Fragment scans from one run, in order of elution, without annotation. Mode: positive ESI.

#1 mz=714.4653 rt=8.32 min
{117.095, 6%};
{157.107, 2%};
{175.134, 3%};
{186.127, 2%};
{233.178, 2%};
{313.199, 3%};
{361.183, 2%};
{389.254, 3%};
{447.298, 2%};
{535.309, 2%};
{593.348, 3%};
{685.463, 2%};
{709.430, 3%};
{714.464, 100%}

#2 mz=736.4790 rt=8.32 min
{99.083, 2%};
{103.043, 2%};
{117.094, 6%};
{157.107, 3%};
{175.137, 4%};
{233.176, 3%};
{313.198, 2%};
{389.250, 4%};
{405.209, 2%};
{521.295, 2%};
{579.332, 2%};
{637.374, 3%};
{695.418, 2%};
{736.477, 100%}

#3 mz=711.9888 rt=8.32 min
{103.042, 47%};
{117.094, 96%};
{157.127, 55%};
{175.137, 100%};
{186.127, 33%};
{233.178, 41%};
{361.185, 30%};
{419.227, 35%};
{447.294, 46%};
{593.354, 43%};
{651.394, 42%};
{685.972, 30%};
{708.467, 35%};
{709.442, 51%}

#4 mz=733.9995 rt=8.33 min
{99.084, 30%};
{117.095, 100%};
{157.107, 41%};
{157.126, 33%};
{175.137, 70%};
{233.178, 49%};
{306.281, 30%};
{389.254, 34%};
{405.213, 35%};
{447.291, 33%};
{637.374, 36%};
{707.479, 30%};
{730.489, 67%};
{730.991, 51%}

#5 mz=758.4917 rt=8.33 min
{99.085, 3%};
{103.044, 2%};
{117.094, 7%};
{157.107, 4%};
{157.125, 2%};
{175.137, 6%};
{186.128, 3%};
{233.175, 3%};
{389.254, 3%};
{447.293, 3%};
{505.336, 3%};
{681.406, 3%};
{739.440, 3%};
{758.490, 100%}

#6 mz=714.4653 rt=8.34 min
{103.042, 2%};
{117.094, 4%};
{175.135, 4%};
{186.127, 2%};
{233.177, 2%};
{361.181, 2%};
{389.251, 2%};
{419.225, 2%};
{447.294, 2%};
{535.310, 3%};
{651.393, 2%};
{685.459, 2%};
{709.430, 3%};
{714.464, 100%}

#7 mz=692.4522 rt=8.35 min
{103.042, 2%};
{117.094, 4%};
{157.107, 2%};
{175.136, 4%};
{233.177, 1%};
{375.200, 2%};
{389.254, 2%};
{433.238, 2%};
{447.297, 2%};
{491.281, 2%};
{663.448, 2%};
{665.408, 3%};
{689.434, 2%};
{692.450, 100%}

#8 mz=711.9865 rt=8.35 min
{117.095, 100%};
{157.106, 37%};
{157.127, 33%};
{175.135, 59%};
{186.128, 31%};
{233.175, 49%};
{313.200, 34%};
{419.230, 38%};
{447.294, 44%};
{477.272, 33%};
{535.310, 34%};
{651.390, 36%};
{708.467, 49%};
{709.435, 48%}

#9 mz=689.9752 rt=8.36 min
{87.047, 38%};
{103.042, 66%};
{117.094, 95%};
{157.126, 44%};
{175.137, 100%};
{233.177, 57%};
{375.199, 32%};
{433.245, 45%};
{491.284, 48%};
{549.320, 37%};
{607.378, 33%};
{663.955, 40%};
{665.404, 34%};
{686.446, 44%}

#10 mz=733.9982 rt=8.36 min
{103.043, 16%};
{115.079, 16%};
{117.095, 44%};
{175.137, 31%};
{233.178, 20%};
{306.281, 30%};
{389.253, 16%};
{405.206, 17%};
{447.296, 15%};
{637.377, 18%};
{729.988, 25%};
{730.492, 100%};
{730.988, 43%};
{731.499, 15%}

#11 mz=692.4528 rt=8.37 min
{103.043, 3%};
{117.094, 5%};
{175.137, 4%};
{313.200, 2%};
{375.200, 2%};
{389.255, 3%};
{433.242, 3%};
{447.294, 2%};
{491.283, 3%};
{549.327, 2%};
{607.364, 3%};
{663.451, 2%};
{665.412, 3%};
{692.452, 100%}

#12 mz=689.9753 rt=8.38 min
{103.043, 35%};
{117.095, 100%};
{157.126, 39%};
{175.136, 61%};
{186.127, 38%};
{233.178, 40%};
{375.202, 42%};
{389.253, 50%};
{433.243, 58%};
{491.280, 39%};
{549.327, 39%};
{607.367, 30%};
{665.414, 31%};
{686.956, 33%}

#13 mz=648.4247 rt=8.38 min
{117.096, 6%};
{131.074, 8%};
{577.362, 4%};
{586.391, 11%};
{591.056, 4%};
{612.414, 29%};
{612.920, 21%};
{613.418, 5%};
{645.418, 21%};
{645.464, 19%};
{645.752, 14%};
{646.086, 14%};
{646.460, 8%};
{648.424, 100%}

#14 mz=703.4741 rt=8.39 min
{117.093, 53%};
{131.073, 27%};
{175.136, 58%};
{233.177, 30%};
{361.185, 33%};
{419.233, 35%};
{477.275, 22%};
{535.311, 24%};
{593.350, 24%};
{651.390, 21%};
{699.944, 51%};
{700.455, 100%};
{700.948, 54%};
{701.445, 43%}

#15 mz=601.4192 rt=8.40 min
{89.065, 45%};
{99.085, 48%};
{117.094, 100%};
{133.092, 46%};
{175.136, 77%};
{233.178, 48%};
{331.211, 53%};
{389.256, 89%};
{447.293, 91%};
{505.335, 86%};
{563.380, 54%};
{564.375, 47%};
{599.382, 69%};
{599.430, 99%}

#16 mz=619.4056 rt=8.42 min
{117.094, 8%};
{157.127, 4%};
{175.135, 5%};
{583.395, 36%};
{583.893, 28%};
{584.399, 8%};
{584.899, 5%};
{616.067, 39%};
{616.401, 54%};
{616.736, 28%};
{617.067, 8%};
{617.402, 8%};
{617.432, 7%};
{619.408, 100%}

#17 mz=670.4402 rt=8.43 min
{117.057, 2%};
{117.094, 4%};
{175.137, 3%};
{233.179, 2%};
{389.218, 3%};
{389.252, 3%};
{447.257, 2%};
{447.295, 2%};
{505.300, 2%};
{563.344, 2%};
{621.398, 2%};
{641.432, 3%};
{641.941, 4%};
{670.439, 100%}

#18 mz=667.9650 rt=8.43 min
{117.058, 35%};
{117.094, 62%};
{175.137, 50%};
{389.216, 35%};
{447.261, 36%};
{447.289, 33%};
{505.296, 30%};
{563.342, 31%};
{641.431, 48%};
{641.937, 36%};
{664.762, 71%};
{665.099, 100%};
{665.432, 52%};
{665.763, 35%}

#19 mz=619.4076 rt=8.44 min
{117.095, 6%};
{505.335, 3%};
{561.709, 3%};
{583.394, 35%};
{583.897, 16%};
{584.393, 13%};
{584.898, 5%};
{616.066, 27%};
{616.404, 32%};
{616.738, 19%};
{617.069, 4%};
{617.407, 7%};
{617.456, 5%};
{619.405, 100%}

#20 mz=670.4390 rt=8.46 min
{117.059, 2%};
{117.095, 5%};
{175.137, 4%};
{331.211, 2%};
{389.218, 3%};
{389.252, 3%};
{447.260, 2%};
{447.292, 3%};
{505.298, 3%};
{563.338, 2%};
{621.385, 2%};
{641.438, 3%};
{641.939, 3%};
{670.440, 100%}

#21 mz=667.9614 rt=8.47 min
{117.059, 25%};
{117.095, 35%};
{175.136, 35%};
{331.210, 25%};
{389.219, 26%};
{389.252, 27%};
{447.262, 21%};
{563.348, 25%};
{641.434, 42%};
{641.940, 23%};
{664.452, 34%};
{664.765, 90%};
{665.099, 100%};
{665.434, 74%}

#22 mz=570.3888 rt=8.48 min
{89.063, 56%};
{99.084, 59%};
{117.095, 83%};
{133.090, 44%};
{175.135, 57%};
{371.238, 45%};
{389.248, 88%};
{393.209, 88%};
{411.249, 46%};
{447.288, 73%};
{498.815, 53%};
{505.332, 50%};
{563.373, 52%};
{567.344, 100%}

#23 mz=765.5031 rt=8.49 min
{99.085, 3%};
{117.095, 7%};
{157.108, 3%};
{175.137, 6%};
{186.129, 3%};
{233.177, 4%};
{313.201, 2%};
{389.254, 4%};
{463.252, 2%};
{505.335, 2%};
{637.377, 3%};
{695.422, 3%};
{753.457, 2%};
{765.501, 100%}

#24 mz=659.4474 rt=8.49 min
{115.078, 42%};
{117.095, 100%};
{133.088, 37%};
{175.101, 33%};
{175.136, 71%};
{233.178, 37%};
{331.216, 42%};
{447.260, 46%};
{447.292, 52%};
{563.347, 52%};
{605.399, 37%};
{621.384, 47%};
{656.436, 58%};
{657.439, 98%}

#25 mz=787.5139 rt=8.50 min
{99.084, 3%};
{117.094, 9%};
{157.109, 3%};
{157.124, 3%};
{158.079, 3%};
{175.137, 7%};
{186.127, 4%};
{233.177, 4%};
{389.256, 3%};
{447.296, 3%};
{623.364, 3%};
{681.404, 3%};
{739.446, 3%};
{787.514, 100%}

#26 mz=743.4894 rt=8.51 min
{103.043, 3%};
{117.095, 8%};
{157.126, 3%};
{175.137, 5%};
{186.128, 3%};
{233.178, 3%};
{313.199, 2%};
{389.255, 2%};
{419.229, 2%};
{447.294, 4%};
{477.269, 3%};
{651.387, 3%};
{709.436, 3%};
{743.487, 100%}

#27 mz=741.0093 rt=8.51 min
{87.050, 47%};
{99.083, 30%};
{103.043, 42%};
{117.095, 97%};
{157.110, 36%};
{157.123, 32%};
{175.137, 100%};
{233.177, 62%};
{389.256, 55%};
{535.307, 44%};
{593.352, 37%};
{651.392, 44%};
{709.430, 34%};
{737.485, 49%}

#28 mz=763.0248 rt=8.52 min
{117.095, 100%};
{157.127, 44%};
{175.137, 73%};
{186.127, 34%};
{233.178, 43%};
{389.254, 35%};
{405.214, 37%};
{447.296, 38%};
{505.335, 33%};
{637.380, 38%};
{695.411, 31%};
{753.459, 32%};
{759.515, 73%};
{760.016, 33%}

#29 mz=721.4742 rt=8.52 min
{99.083, 3%};
{103.043, 3%};
{117.095, 5%};
{157.108, 3%};
{175.136, 5%};
{233.178, 3%};
{375.202, 2%};
{433.241, 3%};
{447.292, 2%};
{491.292, 3%};
{505.334, 2%};
{549.327, 2%};
{607.369, 3%};
{721.474, 100%}

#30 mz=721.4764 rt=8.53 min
{103.044, 3%};
{117.095, 7%};
{157.108, 2%};
{175.137, 4%};
{186.126, 2%};
{233.178, 3%};
{389.254, 4%};
{433.243, 2%};
{491.287, 3%};
{505.337, 2%};
{549.322, 2%};
{607.367, 3%};
{665.409, 3%};
{721.475, 100%}

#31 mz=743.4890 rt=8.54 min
{99.085, 2%};
{103.043, 2%};
{117.095, 7%};
{157.127, 2%};
{175.135, 4%};
{233.178, 3%};
{361.184, 2%};
{389.253, 3%};
{447.293, 3%};
{505.333, 3%};
{535.313, 2%};
{651.398, 3%};
{709.438, 3%};
{743.489, 100%}

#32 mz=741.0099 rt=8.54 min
{117.096, 100%};
{157.109, 33%};
{157.125, 33%};
{175.138, 75%};
{186.126, 28%};
{233.178, 49%};
{389.253, 42%};
{419.228, 26%};
{447.292, 31%};
{535.310, 34%};
{593.357, 41%};
{651.389, 34%};
{709.431, 33%};
{737.497, 52%}

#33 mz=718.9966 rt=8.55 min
{99.085, 29%};
{103.042, 34%};
{117.095, 100%};
{157.106, 31%};
{157.126, 39%};
{175.138, 81%};
{186.128, 28%};
{233.179, 45%};
{389.252, 38%};
{433.242, 43%};
{447.295, 37%};
{607.371, 32%};
{665.408, 42%};
{715.469, 27%}

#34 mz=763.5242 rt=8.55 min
{99.085, 33%};
{103.043, 31%};
{115.080, 28%};
{117.095, 100%};
{157.107, 34%};
{175.135, 81%};
{186.126, 27%};
{233.179, 56%};
{389.254, 42%};
{447.299, 37%};
{579.334, 29%};
{759.514, 37%};
{760.015, 68%};
{760.529, 28%}

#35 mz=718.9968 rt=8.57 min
{99.085, 36%};
{103.045, 39%};
{117.095, 100%};
{157.109, 36%};
{175.136, 76%};
{233.177, 54%};
{375.203, 43%};
{389.256, 58%};
{433.244, 41%};
{447.296, 39%};
{491.287, 57%};
{607.368, 53%};
{665.412, 50%};
{715.493, 41%}

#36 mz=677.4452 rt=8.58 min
{117.095, 11%};
{131.074, 8%};
{175.135, 10%};
{389.252, 6%};
{447.294, 6%};
{641.439, 32%};
{641.944, 18%};
{642.440, 13%};
{674.096, 5%};
{674.437, 15%};
{674.763, 8%};
{675.099, 5%};
{675.476, 10%};
{677.450, 100%}

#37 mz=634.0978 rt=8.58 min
{99.084, 32%};
{117.094, 63%};
{133.088, 34%};
{157.128, 39%};
{175.136, 81%};
{233.177, 51%};
{313.204, 41%};
{389.254, 100%};
{447.293, 70%};
{505.338, 57%};
{506.343, 38%};
{563.374, 39%};
{621.413, 32%};
{631.410, 33%}

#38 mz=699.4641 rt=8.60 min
{117.094, 4%};
{133.090, 3%};
{175.137, 4%};
{233.176, 2%};
{389.220, 2%};
{389.247, 3%};
{447.288, 3%};
{505.302, 2%};
{505.334, 2%};
{563.341, 3%};
{670.462, 3%};
{679.421, 2%};
{697.417, 2%};
{699.461, 100%}

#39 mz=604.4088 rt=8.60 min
{99.085, 38%};
{117.095, 100%};
{133.090, 67%};
{175.136, 39%};
{313.201, 45%};
{331.213, 67%};
{389.252, 91%};
{447.295, 90%};
{505.337, 64%};
{553.321, 44%};
{563.373, 38%};
{601.375, 43%};
{601.407, 50%};
{602.055, 51%}

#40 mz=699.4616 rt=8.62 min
{117.094, 5%};
{175.136, 4%};
{233.177, 2%};
{313.200, 2%};
{389.223, 3%};
{389.250, 3%};
{447.258, 3%};
{447.295, 3%};
{505.299, 2%};
{563.343, 2%};
{621.382, 2%};
{670.463, 3%};
{679.428, 2%};
{699.459, 100%}

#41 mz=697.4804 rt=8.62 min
{117.059, 51%};
{117.095, 100%};
{157.125, 58%};
{175.136, 82%};
{233.177, 74%};
{389.218, 54%};
{389.254, 93%};
{447.261, 53%};
{447.290, 79%};
{563.344, 51%};
{621.390, 56%};
{670.456, 87%};
{670.960, 57%};
{679.422, 61%}

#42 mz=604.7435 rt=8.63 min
{117.094, 100%};
{133.089, 36%};
{175.136, 76%};
{233.178, 36%};
{313.199, 63%};
{331.209, 50%};
{389.254, 86%};
{437.235, 56%};
{447.298, 93%};
{495.282, 37%};
{505.336, 63%};
{553.314, 42%};
{563.377, 41%};
{578.365, 42%}

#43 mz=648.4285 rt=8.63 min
{117.095, 9%};
{175.137, 6%};
{337.238, 8%};
{389.255, 7%};
{612.419, 25%};
{612.915, 17%};
{613.427, 8%};
{644.747, 10%};
{645.077, 23%};
{645.409, 23%};
{645.470, 14%};
{645.752, 8%};
{646.471, 5%};
{648.426, 100%}

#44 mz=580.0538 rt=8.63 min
{117.095, 24%};
{133.089, 12%};
{175.137, 12%};
{331.207, 13%};
{389.249, 16%};
{393.214, 13%};
{447.293, 19%};
{505.329, 16%};
{563.381, 14%};
{576.711, 70%};
{577.046, 100%};
{577.287, 20%};
{577.382, 77%};
{577.716, 43%}

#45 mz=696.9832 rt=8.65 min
{117.059, 28%};
{117.095, 100%};
{157.125, 28%};
{175.136, 50%};
{389.215, 29%};
{389.251, 46%};
{447.260, 33%};
{505.309, 37%};
{563.339, 37%};
{621.379, 31%};
{670.460, 34%};
{670.963, 31%};
{679.427, 30%};
{693.470, 33%}

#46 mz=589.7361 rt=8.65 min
{99.084, 38%};
{117.095, 100%};
{157.107, 40%};
{175.136, 85%};
{233.178, 53%};
{331.216, 60%};
{389.252, 95%};
{393.212, 56%};
{440.263, 36%};
{447.297, 74%};
{505.336, 75%};
{563.379, 48%};
{567.335, 45%};
{586.717, 38%}

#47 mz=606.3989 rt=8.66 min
{117.095, 9%};
{133.091, 4%};
{144.081, 4%};
{175.135, 7%};
{233.174, 4%};
{313.201, 6%};
{371.242, 6%};
{389.254, 8%};
{447.292, 9%};
{505.335, 8%};
{563.372, 6%};
{603.412, 11%};
{604.408, 8%};
{606.398, 100%}

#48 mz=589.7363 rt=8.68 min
{117.096, 100%};
{157.127, 26%};
{313.198, 27%};
{331.216, 42%};
{382.229, 41%};
{389.254, 79%};
{393.213, 44%};
{447.293, 54%};
{451.251, 28%};
{505.333, 38%};
{563.376, 38%};
{567.342, 33%};
{586.371, 40%};
{586.712, 27%}

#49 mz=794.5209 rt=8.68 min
{99.085, 3%};
{103.044, 4%};
{117.094, 8%};
{157.127, 3%};
{175.137, 7%};
{186.128, 3%};
{233.178, 3%};
{313.200, 3%};
{389.256, 3%};
{447.293, 4%};
{505.334, 3%};
{579.331, 3%};
{695.416, 3%};
{794.522, 100%}

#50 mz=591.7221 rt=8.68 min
{99.085, 6%};
{117.095, 13%};
{175.135, 6%};
{313.198, 6%};
{371.240, 5%};
{389.254, 11%};
{393.210, 6%};
{447.296, 13%};
{505.338, 12%};
{556.351, 5%};
{563.381, 7%};
{567.339, 8%};
{588.708, 5%};
{591.722, 100%}

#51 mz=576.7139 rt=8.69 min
{117.095, 16%};
{175.136, 10%};
{313.203, 7%};
{331.210, 7%};
{349.184, 7%};
{389.251, 18%};
{390.251, 6%};
{447.295, 17%};
{476.298, 7%};
{505.333, 13%};
{523.310, 7%};
{563.373, 8%};
{574.359, 10%};
{576.714, 100%}

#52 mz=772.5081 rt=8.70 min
{99.084, 3%};
{103.044, 3%};
{117.095, 8%};
{157.124, 3%};
{175.136, 5%};
{186.129, 3%};
{233.177, 3%};
{389.252, 4%};
{447.296, 4%};
{593.348, 3%};
{651.390, 4%};
{709.434, 3%};
{767.478, 3%};
{772.508, 100%}

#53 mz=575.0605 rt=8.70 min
{117.095, 62%};
{175.136, 62%};
{313.202, 41%};
{331.212, 48%};
{349.188, 31%};
{371.234, 35%};
{389.250, 100%};
{447.290, 88%};
{448.305, 26%};
{505.334, 28%};
{523.307, 31%};
{563.374, 47%};
{572.036, 27%};
{573.415, 31%}

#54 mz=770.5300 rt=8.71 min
{99.085, 31%};
{103.042, 31%};
{115.080, 31%};
{117.094, 100%};
{157.126, 37%};
{175.137, 69%};
{233.179, 36%};
{419.226, 41%};
{447.294, 47%};
{477.270, 33%};
{505.336, 34%};
{593.356, 31%};
{709.436, 44%};
{767.480, 36%}

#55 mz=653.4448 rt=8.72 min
{89.064, 48%};
{99.085, 51%};
{117.095, 67%};
{133.089, 97%};
{175.137, 47%};
{177.116, 37%};
{313.203, 39%};
{389.250, 55%};
{447.292, 56%};
{505.333, 37%};
{563.379, 36%};
{595.727, 40%};
{650.086, 70%};
{650.426, 100%}

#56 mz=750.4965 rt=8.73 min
{99.085, 3%};
{117.094, 5%};
{175.137, 5%};
{389.253, 4%};
{447.295, 3%};
{505.340, 3%};
{607.370, 3%};
{665.406, 3%};
{723.451, 4%};
{747.486, 7%};
{747.825, 9%};
{748.158, 8%};
{748.492, 4%};
{750.496, 100%}

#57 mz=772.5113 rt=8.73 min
{99.085, 3%};
{117.095, 6%};
{157.127, 2%};
{175.138, 7%};
{233.178, 3%};
{389.254, 4%};
{447.295, 4%};
{477.272, 2%};
{505.336, 3%};
{593.353, 3%};
{651.391, 2%};
{709.436, 2%};
{767.475, 2%};
{772.509, 100%}

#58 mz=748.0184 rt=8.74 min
{99.085, 27%};
{103.043, 31%};
{117.095, 100%};
{175.136, 67%};
{233.176, 45%};
{389.252, 36%};
{433.243, 29%};
{447.293, 28%};
{491.283, 35%};
{505.336, 34%};
{607.370, 29%};
{665.409, 27%};
{744.849, 37%};
{745.174, 41%}

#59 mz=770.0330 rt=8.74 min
{117.095, 100%};
{157.125, 51%};
{175.136, 87%};
{186.129, 47%};
{233.178, 56%};
{389.252, 42%};
{447.294, 47%};
{505.338, 33%};
{651.393, 35%};
{709.438, 44%};
{766.518, 79%};
{767.024, 35%};
{767.479, 35%};
{767.516, 30%}

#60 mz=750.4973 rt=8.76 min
{99.085, 3%};
{117.095, 7%};
{175.138, 5%};
{389.254, 4%};
{433.243, 3%};
{447.295, 3%};
{607.371, 3%};
{665.406, 3%};
{723.452, 3%};
{747.489, 9%};
{747.822, 8%};
{748.157, 6%};
{748.492, 3%};
{750.495, 100%}

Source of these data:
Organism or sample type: Mus musculus
Mass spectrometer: impact
Preparation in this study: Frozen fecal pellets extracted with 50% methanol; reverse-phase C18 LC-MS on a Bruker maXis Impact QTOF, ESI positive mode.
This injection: extract: 50% methanol; time: day 10 post-infection; method: LC-MS C18 positive ESI, maXis Impact; health: healthy; material: feces; treatment: uninfected control; latitude and longitude as deposited: 32.84 N, 117.26 W; infection phase: post
